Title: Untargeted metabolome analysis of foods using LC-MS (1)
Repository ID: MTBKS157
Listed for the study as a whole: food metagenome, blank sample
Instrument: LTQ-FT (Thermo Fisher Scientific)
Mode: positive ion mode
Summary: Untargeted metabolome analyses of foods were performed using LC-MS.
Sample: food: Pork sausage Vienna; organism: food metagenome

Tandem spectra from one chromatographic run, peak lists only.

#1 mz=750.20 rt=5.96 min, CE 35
mz,intensity
614.0770,184
623.5192,375
713.7936,806
721.3919,999
731.5153,411

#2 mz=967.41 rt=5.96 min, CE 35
mz,intensity
539.5952,999

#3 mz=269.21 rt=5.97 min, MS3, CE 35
mz,intensity
212.1149,345
213.1427,999
253.2177,92

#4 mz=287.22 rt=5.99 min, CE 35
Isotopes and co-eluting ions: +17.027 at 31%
mz,intensity
201.0670,781
201.9718,974
216.9640,999
225.0304,330
244.1570,244
245.9941,506
251.2012,223
260.3018,182
269.2378,403
269.9904,713

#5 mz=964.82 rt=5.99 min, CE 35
mz,intensity
734.7268,76
753.3724,271
836.3887,108
846.3638,999

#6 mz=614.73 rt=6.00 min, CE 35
mz,intensity
515.9418,455
596.7275,999

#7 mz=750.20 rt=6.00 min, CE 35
mz,intensity
462.5444,102
550.3547,959
677.9922,430
709.0074,432
711.5980,194
714.6080,367
723.1530,945
725.2325,508
732.0176,999
745.1424,735

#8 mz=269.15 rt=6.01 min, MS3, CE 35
mz,intensity
211.9791,233
213.0537,999
253.0335,116

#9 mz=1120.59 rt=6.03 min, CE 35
mz,intensity
385.6028,309
885.6163,275
990.2794,999
1036.1151,467

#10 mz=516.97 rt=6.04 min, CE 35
mz,intensity
153.7211,887
470.3665,999
475.7434,821

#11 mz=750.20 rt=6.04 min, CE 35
mz,intensity
240.9914,193
704.5147,886
731.3430,485
732.7989,999

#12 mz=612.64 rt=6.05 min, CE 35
mz,intensity
267.1604,999
270.6276,731
357.2085,856
593.7713,857

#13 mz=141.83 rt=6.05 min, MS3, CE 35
mz,intensity
97.8110,999
113.7141,63

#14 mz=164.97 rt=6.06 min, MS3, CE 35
mz,intensity
128.9695,130
146.7946,999

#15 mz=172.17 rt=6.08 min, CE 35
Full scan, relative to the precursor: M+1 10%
mz,intensity
125.9144,53
130.9233,999
150.9814,80
153.9354,278

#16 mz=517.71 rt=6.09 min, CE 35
mz,intensity
184.0226,550
402.6996,673
419.2231,768
476.2962,409
494.9429,999
498.4419,252
499.1746,340

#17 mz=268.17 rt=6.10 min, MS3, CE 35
mz,intensity
212.0486,999
252.1393,75

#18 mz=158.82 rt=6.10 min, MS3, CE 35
mz,intensity
96.8617,999
112.9937,41
114.8856,355
131.1156,49
140.5969,69

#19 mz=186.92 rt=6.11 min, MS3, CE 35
mz,intensity
96.7777,163
114.8430,517
124.9212,571
142.8927,486
145.9202,999

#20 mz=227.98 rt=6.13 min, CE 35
mz,intensity
186.8556,999

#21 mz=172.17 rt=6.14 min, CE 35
mz,intensity
125.8762,99
130.9006,999
148.8368,43
151.1791,118
153.9932,241
154.9269,42

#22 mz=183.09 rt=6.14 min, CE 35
mz,intensity
128.8954,71
141.8227,999
146.8523,384
164.9359,710

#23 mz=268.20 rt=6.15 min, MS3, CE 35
mz,intensity
212.1163,999
252.2280,64

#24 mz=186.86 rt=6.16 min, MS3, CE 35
mz,intensity
96.8313,114
114.9068,332
124.8925,378
142.9513,292
145.8653,999
163.3090,100

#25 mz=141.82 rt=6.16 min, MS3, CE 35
mz,intensity
97.7610,999
113.9180,46

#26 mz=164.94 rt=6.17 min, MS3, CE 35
mz,intensity
137.1702,89
146.8698,999

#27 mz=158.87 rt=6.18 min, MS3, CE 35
mz,intensity
96.8860,999
100.6561,49
114.7757,279
116.9632,63
117.9162,52
148.4930,135

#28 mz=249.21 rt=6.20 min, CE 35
mz,intensity
172.8588,999
174.8141,44
207.9373,59
231.0190,103

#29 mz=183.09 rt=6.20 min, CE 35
mz,intensity
128.9205,81
141.9103,999
146.9061,289
164.9255,774

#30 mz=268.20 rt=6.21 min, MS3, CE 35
mz,intensity
212.1174,999
252.1863,153

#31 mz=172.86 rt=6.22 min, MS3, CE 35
mz,intensity
58.8213,999
116.7864,466
123.0242,154
135.5211,183

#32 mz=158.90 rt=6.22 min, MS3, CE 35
mz,intensity
96.8999,999
114.8221,234
117.9787,43
129.0709,52
130.9799,59

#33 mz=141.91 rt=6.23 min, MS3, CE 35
mz,intensity
97.8173,999
113.8702,64

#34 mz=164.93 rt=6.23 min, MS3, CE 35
mz,intensity
109.2992,41
128.9391,215
136.8262,73
146.9762,999

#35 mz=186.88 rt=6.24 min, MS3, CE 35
mz,intensity
124.9514,258
142.9339,170
145.8589,999
172.0434,164

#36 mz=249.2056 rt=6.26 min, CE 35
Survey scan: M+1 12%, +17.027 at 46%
mz,intensity
114.8584,251
116.9017,60
172.9438,999
175.0127,76
220.8922,53
231.0270,76

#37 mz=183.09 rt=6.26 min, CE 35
mz,intensity
128.9418,55
141.8626,999
146.8601,430
164.9874,752

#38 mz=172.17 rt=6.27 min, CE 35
mz,intensity
112.8512,76
125.9349,65
130.1717,103
130.9262,999
154.0182,300
155.1225,64

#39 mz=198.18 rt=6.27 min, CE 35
mz,intensity
71.9927,252
82.9288,833
94.8795,241
100.0006,251
110.8726,651
114.0407,393
121.0727,537
156.8123,748
179.9458,999
181.1434,223

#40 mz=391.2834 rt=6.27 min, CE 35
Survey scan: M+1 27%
mz,intensity
148.9681,999
150.0031,421
166.9632,459
254.2738,171
261.0012,283
261.8582,544
279.1155,987
280.0390,705
374.3583,73

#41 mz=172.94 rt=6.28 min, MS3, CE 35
mz,intensity
59.1695,113
114.5945,318
115.2691,98
116.9282,999

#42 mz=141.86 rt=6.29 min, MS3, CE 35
mz,intensity
97.8799,999

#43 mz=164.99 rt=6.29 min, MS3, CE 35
mz,intensity
68.9150,66
128.9500,217
146.8894,999

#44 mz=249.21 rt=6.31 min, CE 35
mz,intensity
158.8596,60
173.0636,999
174.9831,111
220.9833,68
231.0944,159

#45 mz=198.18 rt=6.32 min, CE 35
mz,intensity
82.9117,454
93.0128,306
94.9915,881
106.9500,234
111.0800,531
121.0123,891
124.9204,643
156.8395,999
180.0504,799
181.1990,193

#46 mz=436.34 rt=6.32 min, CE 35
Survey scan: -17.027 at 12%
mz,intensity
391.1120,999

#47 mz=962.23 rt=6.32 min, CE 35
mz,intensity
716.6619,139
770.2241,58
836.6830,111
867.9462,471
923.9839,174
930.9086,406
940.2561,999

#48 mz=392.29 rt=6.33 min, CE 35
mz,intensity
148.9813,999
149.9703,208
166.9846,331
168.0484,111
260.7068,97
279.7651,988
305.9592,65
309.2990,80
361.1858,55
374.7431,75

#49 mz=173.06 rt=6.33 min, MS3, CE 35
mz,intensity
58.9819,57
114.2464,669
115.0618,175
116.2628,169
116.8840,999

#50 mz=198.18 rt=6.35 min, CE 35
mz,intensity
82.9531,306
85.8705,427
91.0049,95
94.9386,145
96.9302,356
114.0389,144
121.1299,230
128.1397,129
156.9128,999
180.1080,248

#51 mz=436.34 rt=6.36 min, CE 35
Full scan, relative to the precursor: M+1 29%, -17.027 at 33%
mz,intensity
391.0714,999

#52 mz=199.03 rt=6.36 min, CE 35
mz,intensity
80.9727,284
83.0211,356
92.9810,264
110.9553,529
120.9633,335
125.0298,268
128.1180,199
157.8596,999
163.1009,250
181.0117,818

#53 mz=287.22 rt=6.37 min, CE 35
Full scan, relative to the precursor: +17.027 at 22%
mz,intensity
198.9470,286
200.9099,503
202.1740,999
222.9753,174
225.0282,525
241.2231,282
245.1928,255
245.9422,527
269.1112,944
270.9710,282

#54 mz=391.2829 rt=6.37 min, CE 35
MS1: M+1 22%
mz,intensity
148.9157,999
150.0235,424
166.8510,280
261.8795,215
278.9175,714
280.0006,502
350.8585,216
371.4180,48
377.1215,45

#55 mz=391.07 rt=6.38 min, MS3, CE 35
mz,intensity
148.9209,999
261.1572,544
279.1190,814
315.2360,246
320.8084,301

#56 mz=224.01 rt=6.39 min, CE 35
mz,intensity
113.9727,62
178.0166,159
182.8745,999
195.9743,58
201.0878,78
206.2197,157
207.1387,563
208.1438,140

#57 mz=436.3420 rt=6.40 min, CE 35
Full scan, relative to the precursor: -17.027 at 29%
mz,intensity
279.0624,66
390.4386,58
391.1863,999
423.6589,45

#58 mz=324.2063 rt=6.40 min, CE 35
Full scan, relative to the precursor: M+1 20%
mz,intensity
268.1976,275
269.2338,999

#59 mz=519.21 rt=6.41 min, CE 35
mz,intensity
281.0124,929
307.7100,136
391.3818,70
453.0212,124
473.5804,157
483.0159,162
500.6725,385
502.8958,999

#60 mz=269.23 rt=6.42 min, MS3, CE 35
mz,intensity
212.0464,319
213.0092,999

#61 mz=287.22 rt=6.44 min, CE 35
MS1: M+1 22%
mz,intensity
187.2226,915
201.1781,999
225.0373,750
244.2733,305
248.7441,108
269.3362,846

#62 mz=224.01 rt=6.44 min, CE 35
mz,intensity
178.0702,130
182.9542,999
193.1214,173
201.1303,59
206.1085,241
207.0349,323
208.0771,48

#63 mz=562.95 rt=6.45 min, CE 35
mz,intensity
171.9091,450
411.2211,999
527.0447,202
544.3105,721

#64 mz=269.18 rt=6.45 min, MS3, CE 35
mz,intensity
69.6042,120
212.1858,224
213.1785,999

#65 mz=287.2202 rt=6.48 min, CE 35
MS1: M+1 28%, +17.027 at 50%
mz,intensity
198.9600,305
202.0701,999
223.0358,113
224.9369,243
243.8997,126
245.7822,91
259.1358,81
263.8179,168
269.1189,782
270.0898,75

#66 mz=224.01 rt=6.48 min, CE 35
mz,intensity
166.0679,58
177.2106,80
178.1038,55
179.9408,51
182.9194,999
203.8714,58
206.0713,421
207.0959,430

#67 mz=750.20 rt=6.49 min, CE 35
mz,intensity
568.4944,999
682.7245,81
690.5094,211
706.6487,238
709.2839,874
725.4361,211
731.8246,409
741.7968,109

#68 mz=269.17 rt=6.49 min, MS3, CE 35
mz,intensity
184.1699,56
212.1155,627
213.1197,999
252.2396,64
253.3187,99

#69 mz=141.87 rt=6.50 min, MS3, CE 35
mz,intensity
97.8709,999
113.8836,67

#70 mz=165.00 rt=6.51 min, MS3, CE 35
mz,intensity
55.3205,102
128.9929,373
136.9087,44
146.8290,999

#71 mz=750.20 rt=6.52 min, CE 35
mz,intensity
207.8411,241
357.1833,247
599.9863,999
645.6736,128
705.7039,288
743.3967,185

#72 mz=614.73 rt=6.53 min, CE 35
mz,intensity
568.9111,999
573.6870,717
581.2335,381
597.3555,963

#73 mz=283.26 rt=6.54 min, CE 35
mz,intensity
109.1102,83
120.9819,124
135.0506,48
167.0211,74
184.8074,49
237.1639,194
240.9300,91
241.9286,276
247.1804,496
265.2148,999

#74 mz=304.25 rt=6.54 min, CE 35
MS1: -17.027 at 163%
mz,intensity
215.8179,176
258.9075,313
262.0084,176
262.8218,513
280.8325,999
283.1628,253
286.8602,742

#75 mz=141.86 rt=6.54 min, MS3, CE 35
mz,intensity
97.8864,999
115.2823,52

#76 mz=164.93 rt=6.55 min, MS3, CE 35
mz,intensity
109.1698,109
128.9267,276
146.8700,999

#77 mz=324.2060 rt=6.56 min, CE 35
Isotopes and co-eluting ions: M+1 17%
mz,intensity
268.1968,999

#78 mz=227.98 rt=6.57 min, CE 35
mz,intensity
186.9192,999
210.1575,64

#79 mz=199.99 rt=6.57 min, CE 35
mz,intensity
158.8662,999
182.0955,71

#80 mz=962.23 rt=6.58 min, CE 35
mz,intensity
337.8887,514
481.4058,999
511.9119,103
574.8000,264
772.7038,436
773.7714,294
943.9531,391
959.5292,634

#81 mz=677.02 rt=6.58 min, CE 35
mz,intensity
375.7634,999
605.5051,351
635.3710,592
650.2084,109

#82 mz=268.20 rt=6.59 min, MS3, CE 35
mz,intensity
212.0578,999
252.2106,51

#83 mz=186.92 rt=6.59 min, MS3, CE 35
mz,intensity
96.8902,171
114.8593,427
124.9125,565
142.7986,218
145.8115,999
163.7575,236
169.0543,153

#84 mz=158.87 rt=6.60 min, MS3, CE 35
mz,intensity
96.8632,999
112.1209,55
114.7324,400
117.0740,43

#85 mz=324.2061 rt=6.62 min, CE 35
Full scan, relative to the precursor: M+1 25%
mz,intensity
268.2202,999

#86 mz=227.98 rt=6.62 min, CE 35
mz,intensity
186.9726,999
210.1224,51

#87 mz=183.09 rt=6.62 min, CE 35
mz,intensity
129.0013,75
141.8948,999
146.8325,385
164.9767,965

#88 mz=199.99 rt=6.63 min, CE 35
mz,intensity
158.9189,999
182.0347,55

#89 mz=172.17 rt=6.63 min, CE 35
mz,intensity
113.0978,44
116.1486,101
125.9957,91
130.9215,999
143.9893,86
154.1046,56

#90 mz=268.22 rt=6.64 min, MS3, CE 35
mz,intensity
212.0401,999
252.2726,73

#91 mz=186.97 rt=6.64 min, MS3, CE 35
mz,intensity
96.8793,107
114.8641,728
124.8698,475
142.9281,265
145.9239,999
159.0981,68
163.7991,156

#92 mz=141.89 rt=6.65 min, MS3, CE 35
mz,intensity
97.9006,999
113.8738,41

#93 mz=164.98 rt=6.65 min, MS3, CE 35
mz,intensity
128.8896,170
136.9576,63
146.8947,999

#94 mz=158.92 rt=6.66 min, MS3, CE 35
mz,intensity
96.9023,999
112.9404,142
114.7544,375
128.9919,107

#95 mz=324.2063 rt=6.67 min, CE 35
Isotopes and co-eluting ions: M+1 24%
mz,intensity
268.1785,999

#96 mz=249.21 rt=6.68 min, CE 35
mz,intensity
100.9357,90
114.8435,285
173.0072,999
174.9158,234
202.9581,64
231.1118,128

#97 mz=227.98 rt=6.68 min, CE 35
mz,intensity
135.0533,45
186.9499,999

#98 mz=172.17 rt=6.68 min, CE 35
mz,intensity
125.9746,98
130.9436,999
149.0523,81

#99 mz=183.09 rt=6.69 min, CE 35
mz,intensity
128.9639,80
141.8327,999
146.9063,398
164.9139,887

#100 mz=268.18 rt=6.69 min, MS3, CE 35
mz,intensity
212.0857,999
252.0971,83

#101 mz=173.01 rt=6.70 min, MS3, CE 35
mz,intensity
59.0942,510
114.6848,999

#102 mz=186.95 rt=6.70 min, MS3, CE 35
mz,intensity
96.8056,104
114.8527,412
124.9576,632
129.1283,43
142.8675,369
145.8126,999
150.7527,42
163.7474,85
168.9648,55

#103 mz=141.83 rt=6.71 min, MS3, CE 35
mz,intensity
97.8121,999
113.7934,46

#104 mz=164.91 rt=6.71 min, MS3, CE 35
mz,intensity
128.9975,234
146.9945,999

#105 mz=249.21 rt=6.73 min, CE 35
mz,intensity
116.9603,149
173.0829,999
174.8845,69
191.1080,40
193.0028,40
203.2487,91
230.9719,135

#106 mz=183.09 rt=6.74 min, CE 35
mz,intensity
128.9277,98
146.8363,479
164.8873,999

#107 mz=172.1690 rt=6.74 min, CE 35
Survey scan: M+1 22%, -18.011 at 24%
mz,intensity
113.0102,115
125.9606,74
130.9727,999
148.9262,125
153.9825,211

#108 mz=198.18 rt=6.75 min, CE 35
mz,intensity
82.9618,628
107.0025,363
110.8873,389
114.1222,465
121.1374,275
128.1115,307
142.0683,300
157.0163,475
167.8258,279
180.0532,999

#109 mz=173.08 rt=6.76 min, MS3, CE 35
mz,intensity
58.9465,121
97.0734,152
114.8238,347
116.8991,999

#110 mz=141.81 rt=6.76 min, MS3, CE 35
mz,intensity
97.8693,999

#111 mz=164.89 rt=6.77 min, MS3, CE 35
mz,intensity
128.9690,307
146.9281,999

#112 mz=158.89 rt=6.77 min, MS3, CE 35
mz,intensity
96.8673,999
112.9743,281
114.8812,784
128.8796,528

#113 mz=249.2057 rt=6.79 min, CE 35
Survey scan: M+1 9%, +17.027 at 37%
mz,intensity
114.8917,214
116.8364,67
172.9591,999
174.8960,44
193.1570,45
220.9602,48
230.9357,141

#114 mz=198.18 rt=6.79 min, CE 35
mz,intensity
94.9348,237
96.9605,999
106.8699,265
114.0577,548
120.9945,559
125.1015,241
128.0769,249
156.9346,942
179.7952,530
181.0001,796

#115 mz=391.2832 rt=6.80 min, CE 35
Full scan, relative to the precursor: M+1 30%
mz,intensity
113.8489,47
149.0173,999
150.0175,393
166.9564,393
168.0020,131
259.0942,117
278.9146,171
279.9492,661

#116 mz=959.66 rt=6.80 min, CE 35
mz,intensity
321.0641,999

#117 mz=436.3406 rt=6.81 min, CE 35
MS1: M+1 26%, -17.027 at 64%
mz,intensity
391.1935,999

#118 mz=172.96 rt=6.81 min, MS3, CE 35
mz,intensity
58.7134,396
115.0064,655
116.8841,999
